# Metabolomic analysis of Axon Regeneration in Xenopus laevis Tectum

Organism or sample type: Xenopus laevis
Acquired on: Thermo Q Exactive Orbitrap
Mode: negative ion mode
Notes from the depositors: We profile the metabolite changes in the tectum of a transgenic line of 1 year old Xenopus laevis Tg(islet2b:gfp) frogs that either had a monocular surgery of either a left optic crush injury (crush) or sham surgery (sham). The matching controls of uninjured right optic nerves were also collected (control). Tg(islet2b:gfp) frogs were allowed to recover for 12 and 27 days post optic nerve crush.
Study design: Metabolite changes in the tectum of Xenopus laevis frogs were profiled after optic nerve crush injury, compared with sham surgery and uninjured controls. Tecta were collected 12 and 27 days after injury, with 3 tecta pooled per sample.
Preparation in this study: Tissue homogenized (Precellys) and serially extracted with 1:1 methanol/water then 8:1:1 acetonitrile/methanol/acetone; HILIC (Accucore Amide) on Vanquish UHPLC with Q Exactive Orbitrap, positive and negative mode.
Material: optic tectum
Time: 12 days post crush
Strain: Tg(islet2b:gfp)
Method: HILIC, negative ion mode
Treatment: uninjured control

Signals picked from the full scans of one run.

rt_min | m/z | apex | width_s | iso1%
4.74 | 162.836 | 7.0e4 | 23 | -
4.74 | 205.841 | 5.5e4 | 10 | -
4.76 | 158.081 | 1.4e5 | 27 | -
4.76 | 192.051 | 1.3e5 | 10 | -
4.76 | 127.014 | 9.8e4 | 37 | -
4.78 | 98.024 | 1.5e5 | 95 | -
4.78 | 102.018 | 1.3e5 | 49 | -
4.78 | 85.003 | 1.2e5 | 21 | -
4.78 | 147.029 | 8.6e4 | 12 | -
4.78 | 133.013 | 7.1e4 | 25 | -
4.79 | 195.805 | 1.4e5 | 12 | -
4.79 | 556.318 | 1.0e5 | 19 | -
4.79 | 258.819 | 9.8e4 | 23 | -
4.79 | 182.022 | 8.0e4 | 17 | -
4.79 | 187.002 | 6.6e4 | 13 | -
4.81 | 167.836 | 3.1e5 | 18 | -
4.81 | 161.841 | 2.9e5 | 12 | -
4.81 | 159.844 | 2.6e5 | 14 | -
4.81 | 253.827 | 1.3e5 | 19 | -
4.81 | 87.717 | 1.2e5 | 37 | -
4.81 | 256.822 | 9.5e4 | 12 | -
4.81 | 171.830 | 9.3e4 | 9 | -
4.81 | 261.813 | 7.7e4 | 25 | -
4.81 | 131.070 | 7.5e4 | 51 | -
4.81 | 178.977 | 6.6e4 | 9 | -
4.81 | 82.978 | 6.4e4 | 35 | -
4.81 | 171.066 | 5.7e4 | 23 | -
4.83 | 197.802 | 1.9e5 | 12 | -
4.83 | 198.839 | 1.7e5 | 22 | -
4.83 | 130.014 | 1.4e5 | 27 | -
4.83 | 87.717 | 1.3e5 | 10 | -
4.83 | 381.161 | 1.3e5 | 13 | -
4.83 | 163.839 | 1.3e5 | 13 | -
4.83 | 130.956 | 8.5e4 | 10 | -
4.83 | 169.873 | 6.1e4 | 7 | -
4.84 | 91.018 | 3.6e5 | 7 | -
4.84 | 297.959 | 1.4e5 | 40 | -
4.84 | 146.965 | 1.1e5 | 8 | -
4.84 | 90.909 | 1.1e5 | 21 | -
4.84 | 128.034 | 1.0e5 | 47 | -
4.84 | 201.064 | 9.0e4 | 12 | -
4.84 | 97.028 | 7.2e4 | 9 | -
4.84 | 138.979 | 6.6e4 | 31 | -
4.86 | 136.891 | 3.5e5 | 6 | -
4.86 | 169.833 | 2.0e5 | 18 | -
4.86 | 143.034 | 1.3e5 | 43 | -
4.86 | 126.979 | 1.0e5 | 23 | -
4.86 | 128.932 | 1.0e5 | 49 | -
4.86 | 181.081 | 9.7e4 | 6 | -
4.86 | 213.880 | 9.1e4 | 20 | -
4.86 | 789.429 | 8.8e4 | 12 | -
4.86 | 119.946 | 7.1e4 | 10 | -
4.86 | 221.903 | 4.5e4 | 8 | -
4.88 | 196.842 | 2.0e5 | 19 | -
4.88 | 87.717 | 1.3e5 | 16 | -
4.88 | 91.490 | 9.8e4 | 17 | -
4.90 | 203.799 | 3.2e5 | 26 | -
4.90 | 203.844 | 1.7e5 | 12 | -
4.90 | 211.065 | 1.5e5 | 7 | -
4.90 | 156.056 | 1.4e5 | 9 | -
4.90 | 179.840 | 1.3e5 | 17 | -
4.90 | 879.175 | 7.1e4 | 19 | -
4.91 | 178.039 | 6.2e4 | 14 | -
4.91 | 192.928 | 6.1e4 | 12 | -
4.91 | 144.066 | 5.7e4 | 9 | -
4.91 | 164.839 | 4.6e4 | 8 | -
4.93 | 121.013 | 1.6e5 | 39 | -
4.93 | 222.080 | 1.2e5 | 14 | -
4.93 | 236.096 | 1.1e5 | 14 | -
4.93 | 128.017 | 7.7e4 | 23 | -
4.95 | 176.042 | 3.8e5 | 15 | -
4.95 | 186.071 | 3.1e5 | 15 | -
4.95 | 250.112 | 1.4e5 | 20 | -
4.95 | 106.021 | 1.3e5 | 37 | -
4.95 | 181.837 | 1.2e5 | 12 | -
4.95 | 177.844 | 1.2e5 | 13 | -
4.95 | 211.831 | 9.6e4 | 18 | -
4.95 | 114.018 | 7.9e4 | 27 | -
4.95 | 206.840 | 7.4e4 | 8 | -
4.95 | 119.034 | 6.4e4 | 17 | -
4.97 | 172.842 | 1.5e5 | 15 | -
4.97 | 87.720 | 9.3e4 | 12 | -
4.97 | 185.077 | 9.2e4 | 10 | -
4.97 | 240.109 | 7.0e4 | 14 | -
4.97 | 166.014 | 6.0e4 | 6 | -
4.97 | 165.894 | 5.6e4 | 10 | -
4.97 | 249.942 | 4.6e4 | 5 | -
4.98 | 162.019 | 7.2e4 | 6 | -
4.98 | 157.050 | 6.3e4 | 23 | -
4.98 | 180.052 | 3.8e4 | 8 | -
5.00 | 156.865 | 1.3e5 | 9 | -
5.00 | 171.831 | 9.1e4 | 19 | -
5.00 | 190.921 | 5.3e4 | 8 | -
5.02 | 189.921 | 2.7e5 | 9 | -
5.02 | 151.873 | 7.5e4 | 10 | -
5.04 | 157.862 | 2.2e5 | 13 | -
5.04 | 163.897 | 2.1e5 | 12 | -
5.04 | 174.839 | 1.8e5 | 13 | -
5.04 | 154.868 | 1.7e5 | 12 | -
5.04 | 131.915 | 1.5e5 | 13 | -
5.04 | 164.927 | 1.4e5 | 10 | -
5.04 | 137.891 | 1.3e5 | 9 | -
5.04 | 173.926 | 1.2e5 | 8 | -
5.04 | 150.889 | 1.0e5 | 9 | -
5.04 | 91.491 | 9.0e4 | 18 | -
5.04 | 180.892 | 7.7e4 | 12 | -
5.04 | 160.918 | 3.9e4 | 8 | -
5.04 | 238.093 | 3.8e4 | 6 | -
5.05 | 169.863 | 3.3e5 | 10 | -
5.05 | 145.923 | 3.2e5 | 9 | -
5.05 | 171.860 | 2.3e5 | 9 | -
5.05 | 132.899 | 2.2e5 | 9 | -
5.05 | 181.889 | 2.1e5 | 9 | -
5.05 | 99.925 | 2.0e5 | 12 | -
5.05 | 90.987 | 2.0e5 | 5 | -
5.05 | 142.928 | 1.6e5 | 10 | -
5.05 | 90.990 | 1.6e5 | 5 | -
5.05 | 146.921 | 1.5e5 | 6 | -
5.05 | 789.469 | 6.9e4 | 8 | -
5.05 | 133.923 | 6.4e4 | 6 | -
5.05 | 138.889 | 5.1e4 | 5 | -
5.05 | 90.924 | 5.0e4 | 7 | -
5.07 | 117.928 | 1.2e5 | 13 | -
5.07 | 145.930 | 6.1e4 | 7 | -
5.07 | 175.061 | 4.0e4 | 9 | -
5.09 | 307.990 | 1.1e5 | 8 | -
5.09 | 118.926 | 5.5e4 | 8 | -
5.09 | 87.722 | 4.8e4 | 8 | -
5.09 | 252.109 | 4.5e4 | 9 | -
5.11 | 80.973 | 3.3e5 | 5 | -
5.11 | 87.713 | 8.2e4 | 9 | -
5.11 | 87.720 | 8.1e4 | 8 | -
5.11 | 144.066 | 3.6e4 | 8 | -
5.16 | 130.050 | 2.1e5 | 9 | -
5.16 | 179.840 | 9.1e4 | 5 | -
5.16 | 134.071 | 6.0e4 | 21 | -
5.16 | 962.313 | 4.5e4 | 8 | -
5.18 | 200.805 | 3.1e5 | 8 | -
5.18 | 192.928 | 3.0e5 | 6 | -
5.18 | 188.932 | 2.1e5 | 3 | -
5.18 | 256.050 | 1.8e5 | 7 | -
5.18 | 97.028 | 1.7e5 | 6 | -
5.18 | 181.837 | 1.2e5 | 5 | -
5.18 | 159.859 | 9.6e4 | 6 | -
5.18 | 207.931 | 9.2e4 | 6 | -
5.18 | 297.869 | 8.4e4 | 7 | -
5.18 | 233.931 | 7.9e4 | 6 | -
5.18 | 125.872 | 7.8e4 | 7 | -
5.18 | 179.841 | 7.0e4 | 5 | -
5.18 | 91.490 | 6.6e4 | 13 | -
5.18 | 236.929 | 6.1e4 | 8 | -
5.18 | 381.160 | 5.9e4 | 5 | -
5.19 | 203.844 | 3.0e5 | 5 | -
5.19 | 172.083 | 2.8e5 | 4 | -
5.19 | 161.849 | 2.2e5 | 6 | -
5.19 | 163.846 | 1.9e5 | 4 | -
5.19 | 223.849 | 1.7e5 | 4 | -
5.19 | 225.897 | 1.7e5 | 4 | -
5.19 | 211.830 | 1.4e5 | 6 | -
5.19 | 265.851 | 1.2e5 | 9 | -
5.19 | 267.848 | 1.0e5 | 23 | -
5.19 | 164.004 | 9.5e4 | 6 | -
5.19 | 114.989 | 7.4e4 | 19 | -
5.19 | 300.097 | 6.6e4 | 8 | -
5.19 | 165.843 | 6.3e4 | 6 | -
5.19 | 241.758 | 4.9e4 | 4 | -
5.19 | 169.873 | 3.3e4 | 10 | -
5.23 | 221.800 | 3.2e5 | 5 | -
5.23 | 182.896 | 3.1e5 | 8 | -
5.23 | 151.025 | 3.0e5 | 5 | -
5.23 | 155.873 | 2.8e5 | 5 | -
5.23 | 126.880 | 2.6e5 | 5 | -
5.23 | 223.798 | 2.6e5 | 4 | -
5.23 | 178.815 | 2.4e5 | 4 | -
5.23 | 524.279 | 1.9e5 | 6 | -
5.23 | 238.858 | 1.9e5 | 4 | -
5.23 | 176.817 | 1.8e5 | 4 | -
5.23 | 128.877 | 1.8e5 | 5 | -
5.23 | 156.056 | 1.8e5 | 6 | -
5.23 | 144.942 | 1.7e5 | 6 | -
5.23 | 139.001 | 1.7e5 | 5 | -
5.23 | 225.795 | 1.6e5 | 7 | -
5.23 | 102.948 | 1.5e5 | 5 | -
5.23 | 203.947 | 1.5e5 | 9 | -
5.23 | 174.864 | 1.5e5 | 5 | -
5.23 | 135.970 | 1.3e5 | 5 | -
5.23 | 160.954 | 1.3e5 | 5 | -
5.23 | 305.964 | 1.3e5 | 5 | -
5.23 | 314.113 | 1.2e5 | 5 | -
5.23 | 142.896 | 1.2e5 | 7 | -
5.23 | 245.947 | 1.1e5 | 17 | -
5.23 | 326.830 | 1.0e5 | 7 | -
5.23 | 299.866 | 9.5e4 | 7 | -
5.23 | 538.315 | 9.2e4 | 5 | -
5.23 | 180.052 | 8.8e4 | 5 | -
5.23 | 182.988 | 6.7e4 | 7 | -
5.23 | 500.279 | 6.6e4 | 5 | -
5.23 | 219.090 | 6.3e4 | 5 | -
5.23 | 161.071 | 5.6e4 | 24 | -
5.23 | 219.845 | 4.0e4 | 8 | -
